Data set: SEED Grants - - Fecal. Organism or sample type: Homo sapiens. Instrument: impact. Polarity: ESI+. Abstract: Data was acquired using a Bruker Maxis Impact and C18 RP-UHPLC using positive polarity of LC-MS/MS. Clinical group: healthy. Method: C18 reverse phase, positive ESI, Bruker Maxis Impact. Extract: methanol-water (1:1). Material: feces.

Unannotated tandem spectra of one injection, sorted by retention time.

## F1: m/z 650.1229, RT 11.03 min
strong (>30%): 648.4496 648.1154

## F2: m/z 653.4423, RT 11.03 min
strong (>30%): 653.4469 651.7051 651.4516 650.1238 649.7889 649.4523 337.1079 226.9539
medium (5-30%): 650.7923 650.4540 649.7140 649.1180 648.7782 648.4514 629.1030 338.1101 265.9640 243.9459 158.9663
weak (<5%): 651.7986 651.5462 651.1267 629.4340 628.7677 623.0895 438.2864 339.1113 216.9248 175.9580

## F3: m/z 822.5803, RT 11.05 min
strong (>30%): 822.5801
medium (5-30%): 764.8715 764.5367 764.2021
weak (<5%): 820.5616 820.3068 820.0915 819.5496 786.0662 765.5391 765.2037 764.6331 737.5159 648.7883 648.4440 641.4506 612.9241 583.9026 583.3886 554.3671 525.3598 496.8341 496.3363 467.8146 467.3210 438.7966 438.2934 430.9228 409.2766 389.2563 265.9672 243.9445 226.9522 186.1274 158.9647 157.1251

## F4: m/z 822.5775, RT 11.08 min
strong (>30%): 822.5795
medium (5-30%): 764.8696 764.5346 764.2009
weak (<5%): 820.5562 820.3061 820.0585 805.5475 795.5593 786.0613 785.5560 765.5359 765.2039 648.4500 648.1118 612.9186 554.8865 554.3796 525.3632 496.8394 496.3333 467.3116 447.2991 438.7929 438.2947 409.7757 409.2720 389.2564 380.2489 351.2311 265.9680 226.9541 216.9248 158.9651 117.0936 99.0817

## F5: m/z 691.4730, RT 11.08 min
strong (>30%): 691.4697 668.1320 667.7967 667.4620 648.7825 648.4513 648.1145
medium (5-30%): 688.2312 687.9713 668.8052 668.4632 667.1278 649.4523 649.1204 352.8984 265.9646 226.9549 216.9254 158.9664
weak (<5%): 689.9679 689.8629 689.4771 688.9736 688.7343 688.4660 666.7982 649.7769 648.7044 525.8558 294.9435 287.1497 243.9450

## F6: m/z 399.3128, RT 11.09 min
strong (>30%): 399.3123 129.9895
medium (5-30%): 197.9749 158.9666 90.9760 85.9991
weak (<5%): 265.9660

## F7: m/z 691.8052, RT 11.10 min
strong (>30%): 691.8041 668.1331 667.7976 667.4626 648.7834 648.4496 648.1163
medium (5-30%): 688.7327 668.7965 668.4676 667.1280 666.7921 649.4538 649.1212 265.9633 226.9545 216.9252 158.9663 129.9885
weak (<5%): 690.2461 690.0705 689.8675 688.9553 688.4797 688.2271 673.9630 649.7723 525.3550 447.2993 352.9019 345.1986 218.9220 90.9767

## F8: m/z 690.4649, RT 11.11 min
strong (>30%): 668.4630 668.1348 667.7983 667.4625 648.4504 648.1138
medium (5-30%): 688.7277 688.4791 688.2267 687.9777 687.4844 669.1360 668.8063 667.1176 666.7851 649.4528 649.1169 648.7831 265.9653 226.9547 216.9241 158.9651
weak (<5%): 690.4547 687.1504 686.8044 667.3373 619.4420 525.8550 438.2901 420.8913 409.2697 362.9339 352.9021 218.9217

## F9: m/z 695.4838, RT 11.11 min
strong (>30%): 695.4859 648.7850 648.4507 648.1163 226.9544
medium (5-30%): 693.4705 692.8118 692.4752 692.1360 691.8062 649.4473 649.1173 216.9252 158.9653 90.9774
weak (<5%): 693.1606 680.9734 668.1185 583.9010 496.8361 447.2908 435.2944 420.8957 352.9012 294.9430 285.0772 265.9657 218.9193

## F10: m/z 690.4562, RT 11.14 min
strong (>30%): 668.4680 668.1307 667.7968 667.4613
medium (5-30%): 688.7294 668.8000 667.1282 648.7820 648.4507 648.1173 226.9527
weak (<5%): 688.4826 688.2269 687.9789 687.4809 669.1277 667.3494 666.7922 649.1146 265.9662 216.9251 158.9690

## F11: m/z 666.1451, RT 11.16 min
strong (>30%): 663.4697 648.7808 648.4498 648.1143 226.9538
medium (5-30%): 664.4775 649.1189 621.4233 563.3787 525.3568 505.3391 496.3331 467.8159 467.3149 447.2934 438.2933 409.2711 389.2558 380.2501 371.2456 331.2117 265.9648 158.9655 90.9784

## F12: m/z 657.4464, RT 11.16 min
strong (>30%): 657.4465
medium (5-30%): 642.4427 525.3594 505.3379 496.3364 467.8145 467.3194 447.2962 438.2886 409.7748 409.2708 389.2558 380.7552 380.2505 351.2289 313.2020 226.9544 117.0914
weak (<5%): 643.1204 642.7798 642.1061 621.4262 583.4006 563.3797 554.8802 554.3777 525.8600 438.7932 371.2443 342.7267 342.2241 331.2141 186.1261 175.1367 158.9636 157.1059

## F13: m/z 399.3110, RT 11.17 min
strong (>30%): 399.3128 129.9893
medium (5-30%): 265.9646 197.9759 158.9651 90.9787

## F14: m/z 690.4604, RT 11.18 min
strong (>30%): 668.4662 668.1318 667.7973 667.4636
medium (5-30%): 668.7978 226.9552
weak (<5%): 688.2267 669.1375 667.7126 667.1229 666.7878 648.4482

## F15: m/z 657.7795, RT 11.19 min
strong (>30%): 657.7819
medium (5-30%): 642.4502 583.3994 563.3903 554.3781 525.8528 525.3499 505.3393 496.8383 496.3340 487.3288 467.8190 467.3175 447.3001 438.7914 438.2939 429.2899 409.7781 409.2724 389.2531 380.7555 380.2540 371.2422 351.2269 342.2240 331.2112 313.2046 226.9532 175.1353 157.1056 117.0931
weak (<5%): 621.4260 583.8972 506.3476 503.3263 244.1654

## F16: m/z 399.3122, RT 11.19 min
strong (>30%): 399.3127
medium (5-30%): 197.9796 129.9893 90.9781
weak (<5%): 85.9999

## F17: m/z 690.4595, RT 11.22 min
strong (>30%): 668.4655 668.1315 667.7971 667.4626
medium (5-30%): 668.7992
weak (<5%): 669.1353 226.9552

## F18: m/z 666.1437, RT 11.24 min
strong (>30%): 664.4711 663.4703 621.4200 563.3825 554.3754 525.3565 505.3404 496.8359 496.3374 467.8141 467.3127 447.2967 438.7970 438.2908 409.2686 389.2545 380.2498 313.2011 226.9543 186.1267 158.9656 117.0928

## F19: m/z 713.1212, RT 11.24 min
strong (>30%): 711.1531 668.4654 668.1309 667.7957 667.4613
medium (5-30%): 711.4869 710.8189 710.4899 709.9924 709.7442 709.4949 695.7247 695.4849 695.2325 694.9839 668.7991
weak (<5%): 711.0864 710.9963 710.6900 710.2523 695.9844 691.4782 686.8163 669.1350 668.7387 265.9655 226.9514 216.9242 158.9655

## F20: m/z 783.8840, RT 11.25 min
strong (>30%): 783.8813 764.5346
medium (5-30%): 765.2014 764.8688 764.1992 667.7995 265.9641 226.9545
weak (<5%): 781.8826 780.7744 780.5281 780.2924 769.5318 765.8768 765.5244 765.2773 765.0170 764.4028 764.1196 737.6910 668.4677 668.1320 667.4594 554.3691 496.3388 467.3141 447.2918 438.2864 409.2719 362.9311 158.9651 157.1049

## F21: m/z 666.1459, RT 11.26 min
strong (>30%): 664.4708 663.4694 621.4246 563.3792 525.3569 505.3403 496.3349 467.8138 467.3129 447.2970 438.2935 409.7744 409.2719 389.2548 380.2498 313.2054 226.9543 175.1348 117.0920

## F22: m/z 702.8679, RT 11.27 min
strong (>30%): 226.9541
medium (5-30%): 668.4656 668.1296 667.7966 667.4636 362.9295 158.9667 90.9778
weak (<5%): 701.1406 700.8171 700.4827 699.8125 699.7216 699.4788 430.9190 294.9410 265.9655 227.9577 129.9886

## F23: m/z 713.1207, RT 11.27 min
strong (>30%): 711.1501 668.4643 668.1326 667.7962 667.4619
medium (5-30%): 711.4845 710.8183 710.4805 709.9965 709.7413 695.4842 695.2360 694.9834 668.7984
weak (<5%): 710.7336 710.6794 710.2621 709.5045 695.7302 687.1462 669.1244 667.6033 265.9661 226.9533

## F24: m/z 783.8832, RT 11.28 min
strong (>30%): 783.8821
medium (5-30%): 765.2028 764.8682 764.5342 764.2004 667.7936 226.9540
weak (<5%): 765.8653 765.7789 765.5303 765.2790 765.1133 765.0274 764.1233 668.4696 668.1260 667.4635 496.3361 467.3176 430.9263 380.7539 362.9307 313.2072 304.9809 265.9658 243.9421 158.9651 129.9902

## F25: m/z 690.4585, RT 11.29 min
strong (>30%): 668.4653 668.1313 667.7968 667.4619
medium (5-30%): 668.7998
weak (<5%): 669.1336

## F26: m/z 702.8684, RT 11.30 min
strong (>30%): 226.9541
medium (5-30%): 668.4661 668.1302 667.7964 667.4614 362.9303 158.9658 90.9771
weak (<5%): 700.8245 700.4822 699.4752 677.4686 430.9182 294.9429 265.9656 228.9634 227.9569 197.9771

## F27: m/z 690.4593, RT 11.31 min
strong (>30%): 668.4669 668.1307 667.7971 667.4624
medium (5-30%): 668.7994
weak (<5%): 687.4768 687.1436 669.1353

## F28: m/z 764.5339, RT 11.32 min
strong (>30%): 764.5349
medium (5-30%): 667.7974 226.9548
weak (<5%): 762.9240 761.5014 761.2888 761.1964 754.7192 746.7410 744.0118 737.0944 732.4937 668.4671 668.1234 667.4603 621.4189 554.8859 525.3581 467.3153 438.2899 420.8957 409.2722 362.9298 354.8984 352.8970 265.9660 218.9239 216.9262 215.1452 186.1272 158.9670 90.9791

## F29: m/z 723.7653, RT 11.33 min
strong (>30%): 668.4641 668.1313 667.7980 667.4602
medium (5-30%): 706.7304 685.4454 668.7941 226.9534
weak (<5%): 722.2360 721.9908 721.7418 721.5071 720.5146 720.4619 720.1636 710.4858 707.2505 706.4943 686.4410 669.1243 668.3975 667.7040 216.9248 158.9654 129.9892

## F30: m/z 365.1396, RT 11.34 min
strong (>30%): 226.9538 158.9659 90.9778
medium (5-30%): 365.1411 161.0199
weak (<5%): 243.1039 162.0276 129.9890

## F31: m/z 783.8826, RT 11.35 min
strong (>30%): 783.8813
medium (5-30%): 764.5356 764.1967
weak (<5%): 780.5244 765.7704 765.5296 765.2709 765.2059 765.0234 764.8713 737.5076 668.4609 668.1273 667.7986 667.4595 621.4254 554.3831 525.3541 496.8364 496.3431 467.3211 447.9082 438.7988 438.2969 409.7791 409.2692 265.9615 243.9449 226.9555 158.9653 129.9884 117.0910

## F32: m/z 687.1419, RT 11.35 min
strong (>30%): 668.1307 667.7968 667.4618
medium (5-30%): 687.1437 685.4412 668.8004 668.4653
weak (<5%): 669.1374

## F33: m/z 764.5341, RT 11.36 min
strong (>30%): 764.5350
medium (5-30%): 226.9534
weak (<5%): 762.9147 762.7261 762.1910 762.0215 761.8358 761.7738 761.5381 761.2730 761.1696 761.0077 760.9070 754.1113 750.2673 746.7690 737.5116 728.7640 728.4961 711.1456 710.8137 668.1266 667.7968 667.4632 496.3519 430.9201 409.2730 371.2431 362.9269 353.0640 352.9071 216.9282 158.9671 129.9866 90.9784

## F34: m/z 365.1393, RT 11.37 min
strong (>30%): 365.1398 158.9661 90.9773
medium (5-30%): 363.2210 226.9531
weak (<5%): 363.1811 129.9914

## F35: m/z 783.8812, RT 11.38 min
strong (>30%): 783.8820
weak (<5%): 766.0326 765.7703 765.5302 765.2626 765.1984 765.0239 764.8626 764.5328 764.2008 668.4648 668.1335 667.7935 667.4630 554.3766 525.8517 525.3544 496.3373 467.3166 447.2960 438.2887 409.7695 409.2696 389.2569 380.2490 371.2487 362.9315 265.9670 243.9462 226.9532 158.9661

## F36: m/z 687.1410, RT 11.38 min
strong (>30%): 687.1448 668.1300 667.7965 667.4616
medium (5-30%): 685.4420 668.8000 668.4636

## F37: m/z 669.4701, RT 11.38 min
strong (>30%): 667.7958 667.4612

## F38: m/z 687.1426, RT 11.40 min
strong (>30%): 687.1439 668.1307 667.7953 667.4612
medium (5-30%): 685.4412 668.7989 668.4649

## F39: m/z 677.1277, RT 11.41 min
strong (>30%): 677.1274
medium (5-30%): 467.3152 409.2740 365.1388 266.9671 265.9641 226.9538 197.9788 158.9645 129.9891 90.9781
weak (<5%): 673.4779 662.1272 661.7834 661.4457 612.9172 525.8625 506.3468 496.3366 447.2957 438.2952 389.2497 337.1045 336.9356 270.9816 198.9640 186.1227 135.0040

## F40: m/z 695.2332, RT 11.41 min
strong (>30%): 695.2356 226.9541
medium (5-30%): 693.4644 692.4667 692.1416 691.8065 691.4707 680.4887 677.1299 676.7953 669.4671 669.1343 668.7988 668.4684 668.1303 667.8021 667.4572 352.8960 265.9669 216.9253 158.9669
weak (<5%): 692.8139 692.6531 680.9698 680.7188 677.4435 669.8004 438.2886 420.8858 416.2749 362.9293 353.0601
